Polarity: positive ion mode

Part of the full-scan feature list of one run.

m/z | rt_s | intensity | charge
563.536 | 974 | 2.8e1 | -
598.627 | 974 | 2.7e1 | -
141.987 | 974 | 1.8e1 | -
355.286 | 974 | 1.8e1 | -
635.448 | 974 | 1.4e1 | -
554.569 | 975 | 5.6e1 | -
539.533 | 975 | 3.0e1 | -
531.378 | 975 | 2.7e1 | -
524.516 | 975 | 4.9e1 | -
595.599 | 975 | 3.8e1 | -
680.694 | 975 | 3.7e1 | -
383.268 | 975 | 3.1e1 | -
566.403 | 975 | 2.8e1 | -
611.631 | 975 | 2.3e1 | -
701.684 | 975 | 1.3e1 | -
576.544 | 976 | 5.2e1 | 1
617.417 | 976 | 5.1e1 | -
662.667 | 976 | 4.9e1 | -
615.396 | 976 | 3.2e1 | -
643.595 | 976 | 2.7e1 | -
612.420 | 976 | 2.7e1 | -
628.424 | 976 | 1.4e1 | -
492.447 | 976 | 1.1e1 | -
672.639 | 976 | 4.4e1 | -
579.557 | 976 | 4.2e1 | -
510.497 | 976 | 3.4e1 | -
621.426 | 976 | 3.4e1 | -
565.547 | 976 | 3.4e1 | -
184.986 | 976 | 3.3e1 | -
649.648 | 976 | 3.1e1 | -
661.626 | 976 | 2.9e1 | -
561.514 | 976 | 2.5e1 | -
583.608 | 976 | 2.3e1 | -
559.485 | 976 | 1.9e1 | -
555.563 | 977 | 2.6e1 | -
217.111 | 977 | 2.2e1 | -
528.545 | 977 | 2.2e1 | -
683.625 | 977 | 1.2e1 | -
501.354 | 977 | 1.0e1 | -
591.558 | 977 | 3.8e1 | -
265.965 | 977 | 3.6e1 | -
498.499 | 977 | 2.2e1 | -
385.274 | 977 | 1.9e1 | -
593.585 | 978 | 4.3e1 | -
642.579 | 978 | 3.7e1 | -
111.521 | 978 | 2.4e1 | -
527.538 | 978 | 1.8e1 | -
484.492 | 978 | 1.7e1 | -
487.364 | 978 | 1.7e1 | -
257.136 | 978 | 1.1e1 | -
715.205 | 978 | 1.1e1 | -
596.611 | 978 | 5.6e1 | -
508.483 | 978 | 2.9e1 | -
685.636 | 978 | 2.2e1 | -
670.628 | 978 | 2.2e1 | 1
622.429 | 978 | 1.3e1 | -
676.677 | 979 | 4.6e1 | -
635.627 | 979 | 4.3e1 | -
441.303 | 979 | 4.2e1 | -
623.630 | 979 | 4.1e1 | -
661.636 | 979 | 3.6e1 | -
645.606 | 979 | 2.8e1 | -
482.471 | 979 | 1.8e1 | -
362.924 | 979 | 1.5e1 | -
674.651 | 979 | 4.1e1 | -
656.614 | 979 | 3.6e1 | -
215.129 | 979 | 3.1e1 | -
635.617 | 979 | 3.0e1 | -
659.633 | 979 | 2.8e1 | -
657.598 | 979 | 2.6e1 | -
532.489 | 979 | 2.1e1 | -
112.516 | 979 | 1.2e1 | -
595.586 | 980 | 4.6e1 | -
666.674 | 980 | 3.5e1 | -
637.641 | 980 | 3.0e1 | -
667.708 | 980 | 2.3e1 | -
587.515 | 980 | 2.1e1 | -
511.495 | 980 | 2.0e1 | -
550.528 | 980 | 5.5e1 | -
692.712 | 980 | 3.5e1 | -
611.616 | 980 | 2.1e1 | -
527.534 | 980 | 1.8e1 | -
664.670 | 981 | 5.9e1 | -
650.649 | 981 | 5.5e1 | -
593.573 | 981 | 5.0e1 | -
595.597 | 981 | 4.4e1 | -
619.589 | 981 | 4.4e1 | -
413.276 | 981 | 4.3e1 | -
336.326 | 981 | 3.1e1 | -
496.489 | 981 | 3.0e1 | -
589.544 | 981 | 2.9e1 | -
601.547 | 981 | 2.6e1 | -
687.662 | 981 | 2.4e1 | -
555.556 | 981 | 2.2e1 | -
112.089 | 981 | 2.1e1 | -
603.399 | 981 | 1.5e1 | -
602.554 | 981 | 4.8e1 | -
607.588 | 981 | 4.3e1 | -
606.289 | 981 | 3.8e1 | -
512.518 | 981 | 3.3e1 | -
